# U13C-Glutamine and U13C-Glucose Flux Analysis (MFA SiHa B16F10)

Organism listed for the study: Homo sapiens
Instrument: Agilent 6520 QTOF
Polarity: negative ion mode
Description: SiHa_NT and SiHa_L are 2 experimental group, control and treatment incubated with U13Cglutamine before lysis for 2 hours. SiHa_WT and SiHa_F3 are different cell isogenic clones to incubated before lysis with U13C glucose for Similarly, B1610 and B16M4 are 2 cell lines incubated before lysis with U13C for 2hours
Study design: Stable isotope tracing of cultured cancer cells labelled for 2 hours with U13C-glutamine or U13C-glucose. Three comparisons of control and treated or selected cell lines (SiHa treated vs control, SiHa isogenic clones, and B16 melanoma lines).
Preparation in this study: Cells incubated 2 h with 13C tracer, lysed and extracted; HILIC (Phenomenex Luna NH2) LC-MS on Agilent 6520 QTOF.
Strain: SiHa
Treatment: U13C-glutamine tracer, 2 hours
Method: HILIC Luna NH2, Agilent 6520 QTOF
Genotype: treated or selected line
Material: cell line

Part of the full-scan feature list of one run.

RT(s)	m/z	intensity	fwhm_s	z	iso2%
1488	417.877	1.1e3	8	-	-
1488	438.880	1.0e3	12	-	-
1491	254.955	1.3e3	37	-	-
1491	193.056	1.1e3	17	-	-
1492	138.937	2.7e3	20	-	-
1492	264.007	1.5e3	84	-	-
1492	698.764	1.3e3	57	-	-
1493	761.767	2.3e3	152	-	-
1493	863.749	1.0e3	6	-	-
1494	168.963	1.8e3	95	-	-
1494	270.932	1.3e3	35	-	-
1494	417.870	1.2e3	69	-	-
1495	348.858	1.3e3	13	-	-
1495	624.819	1.3e3	130	-	-
1495	313.898	1.1e3	19	-	-
1495	654.755	1.1e3	39	-	-
1495	741.758	9.8e2	99	-	-
1496	176.932	2.0e3	13	-	-
1496	216.913	1.0e3	12	-	-
1496	208.936	1.0e3	21	-	-
1497	639.783	3.3e3	335	-	-
1497	434.830	1.3e3	6	-	-
1497	362.898	1.1e3	9	-	-
1497	286.913	1.1e3	32	-	-
1498	192.904	2.5e3	112	-	-
1498	330.850	1.9e3	9	-	-
1498	674.787	1.3e3	12	-	-
1500	408.832	1.4e3	10	-	-
1501	392.851	1.6e3	78	-	-
1501	308.074	9.6e2	4	-	-
1502	275.882	2.8e3	184	-	-
1502	658.791	2.6e3	338	-	-
1502	863.743	1.2e3	79	-	-
1502	508.811	1.1e3	86	-	-
1502	198.953	1.1e3	36	-	-
1503	514.948	1.0e3	13	-	-
1504	390.964	1.3e3	124	-	-
1504	195.035	1.2e3	19	-	-
1504	313.900	1.2e3	25	-	-
1505	314.882	2.7e3	39	-	-
1505	576.818	1.2e3	52	-	-
1506	332.884	2.0e3	33	-	-
1507	702.800	1.1e3	40	-	-
1507	673.773	1.1e3	83	-	-
1508	555.814	1.1e3	128	-	-
1508	157.123	9.7e2	90	-	-
1509	348.861	1.6e3	37	-	-
1510	838.744	1.9e3	310	-	-
1511	176.933	2.0e3	7	-	-
1511	512.795	1.1e3	70	-	-
1511	272.935	9.8e2	8	-	-
1512	276.877	2.1e3	9	-	-
1514	664.782	1.0e3	28	-	-
1515	177.039	1.1e3	23	-	-
1518	276.927	1.5e3	48	-	-
1519	208.935	1.2e3	42	-	-
1521	562.832	1.1e3	13	-	-
1522	174.056	1.7e3	18	-	-
1522	561.807	1.6e3	4	-	-
1522	717.761	1.2e3	128	-	-
1523	332.881	1.7e3	10	-	-
1523	698.765	1.2e3	26	-	-
1524	175.960	1.2e3	9	-	-
1524	562.822	9.6e2	9	-	-
1525	373.866	1.4e3	15	-	-
1525	285.096	1.3e3	50	-	-
1526	582.811	1.2e3	18	-	-
1526	450.783	1.0e3	10	-	-
1527	195.033	1.2e3	19	-	-
1527	715.760	9.8e2	52	-	-
1528	177.042	1.3e3	6	-	-
1529	330.998	1.4e3	105	-	-
1529	733.773	1.3e3	19	-	-
1530	452.821	1.8e3	111	-	-
1530	216.915	9.8e2	36	-	-
1531	254.906	2.8e3	118	-	-
1531	942.717	1.2e3	81	-	-
1532	408.826	1.4e3	104	-	-
1533	674.791	1.4e3	60	-	-
1533	561.813	1.3e3	10	-	-
1533	157.946	1.1e3	62	-	-
1534	275.107	1.4e3	70	-	-
1535	350.912	1.2e3	23	-	-
1535	582.813	1.2e3	70	-	-
1536	538.804	1.4e3	144	-	-
1537	516.818	1.8e3	10	-	-
1537	198.951	1.0e3	8	-	-
1538	390.960	1.1e3	9	-	-
1539	551.814	2.0e3	83	-	-
1539	332.886	1.7e3	22	-	-
1540	174.059	1.7e3	53	-	-
1540	330.896	1.4e3	12	-	-
1542	408.830	1.5e3	9	-	-
1543	313.896	9.9e2	8	-	-
1545	350.858	1.0e3	26	-	-
1546	943.715	9.9e2	59	-	-
1548	516.812	2.2e3	16	-	-
1548	562.824	1.1e3	14	-	-
1548	438.881	1.1e3	49	-	-
1549	362.896	1.2e3	56	-	-
1549	512.804	1.0e3	12	-	-
1550	514.946	1.2e3	39	-	-
1551	176.933	1.9e3	24	-	-
1551	865.738	1.2e3	159	-	-
1551	717.756	9.7e2	19	-	-
1552	702.794	1.0e3	28	1	-
1552	356.853	1.0e3	46	-	-
1553	561.815	1.5e3	18	-	-
1554	210.916	3.2e3	39	-	-
1554	350.916	1.4e3	20	-	-
1554	196.993	1.0e3	55	-	-
1555	332.884	1.9e3	75	-	-
1555	285.098	1.4e3	22	-	-
1555	598.818	1.2e3	25	-	-
1555	434.834	9.9e2	45	-	-
1555	763.766	9.7e2	51	1	-
1556	837.746	1.3e3	287	-	-
1556	270.930	1.3e3	8	-	-
1556	150.936	1.1e3	9	-	-
1556	134.973	1.1e3	15	-	-
1557	561.816	1.5e3	52	-	-
1557	373.866	1.3e3	47	-	-
1557	193.054	1.2e3	27	-	-
1558	733.770	1.5e3	72	-	-
1558	654.753	1.2e3	74	-	-
1558	562.828	1.1e3	5	-	-
1559	194.905	3.2e3	9	-	-
1559	512.798	1.1e3	19	-	-
1560	272.885	2.5e3	56	-	-
1560	286.912	1.0e3	37	-	-
1561	672.753	1.7e3	132	-	-
1562	604.808	1.2e3	10	-	-
1562	192.069	1.1e3	25	-	-
1563	177.042	1.5e3	7	-	-
1563	381.904	1.3e3	22	-	-
1564	314.883	2.3e3	14	-	-
1564	307.080	1.5e3	74	-	-
1564	598.822	1.4e3	51	-	-
1564	254.953	1.2e3	22	-	-
1564	514.943	1.1e3	7	-	-
1565	254.906	2.8e3	62	-	-
1565	314.880	2.7e3	44	-	-
1566	734.769	3.1e3	283	-	-
1566	253.024	2.0e3	7	-	-
1566	276.929	1.4e3	12	-	-
1566	556.807	1.1e3	47	-	-
1567	195.033	1.3e3	60	-	-
1567	330.899	1.2e3	46	-	-
1567	196.991	1.0e3	14	-	-
1568	270.884	2.5e3	7	-	-
1568	356.997	1.7e3	28	-	-
1568	863.742	1.2e3	66	-	-
1569	705.992	1.5e3	42	-	-
1569	434.971	1.4e3	127	-	-
1569	659.791	1.2e3	203	-	-
1569	265.003	1.0e3	32	-	-
1570	537.807	2.5e3	316	-	-
1570	631.793	1.2e3	92	-	-
1570	286.910	1.1e3	7	-	-
1570	611.789	1.1e3	115	-	-
1571	521.847	1.6e3	43	-	-
1571	390.962	1.3e3	14	-	-
1571	348.859	1.2e3	61	-	-
1572	374.853	2.3e3	71	-	-
1572	452.820	1.6e3	31	-	-
1572	168.962	1.4e3	9	-	-
1572	192.072	1.0e3	9	-	-
1573	516.798	1.9e3	14	-	-
1573	350.913	1.1e3	5	-	-
1573	270.933	1.1e3	21	-	-
1574	285.047	2.0e3	37	-	-
1574	812.748	1.6e3	121	-	-
1574	562.823	1.1e3	19	-	-
1575	613.786	1.9e3	173	-	-
1576	736.768	1.5e3	78	-	-
1576	715.764	1.0e3	40	-	-
1577	595.793	2.8e3	46	-	-
1577	674.797	1.4e3	10	1	-
1577	702.799	1.0e3	41	-	-
1578	576.821	1.0e3	49	-	-
1579	673.773	1.2e3	24	-	-
1580	196.994	9.7e2	14	-	-
1581	630.794	2.2e3	182	-	-
1581	434.972	1.4e3	43	-	-
1582	698.761	1.4e3	29	-	-
1582	684.786	1.4e3	44	-	-
1582	362.897	1.3e3	54	-	-
1583	174.058	1.8e3	12	-	-
1583	254.957	1.5e3	17	-	-
1583	330.846	1.5e3	41	-	-
1584	516.799	2.1e3	7	-	-
1584	708.776	1.7e3	212	-	-
1586	516.809	2.0e3	8	-	-
1586	648.809	1.1e3	140	-	-
1586	350.913	1.0e3	11	-	-
1587	655.794	3.3e3	336	-	-
1587	726.788	1.7e3	235	-	-
1587	576.823	1.3e3	11	-	-
1588	314.881	2.6e3	41	-	-
1588	561.812	1.4e3	12	-	-
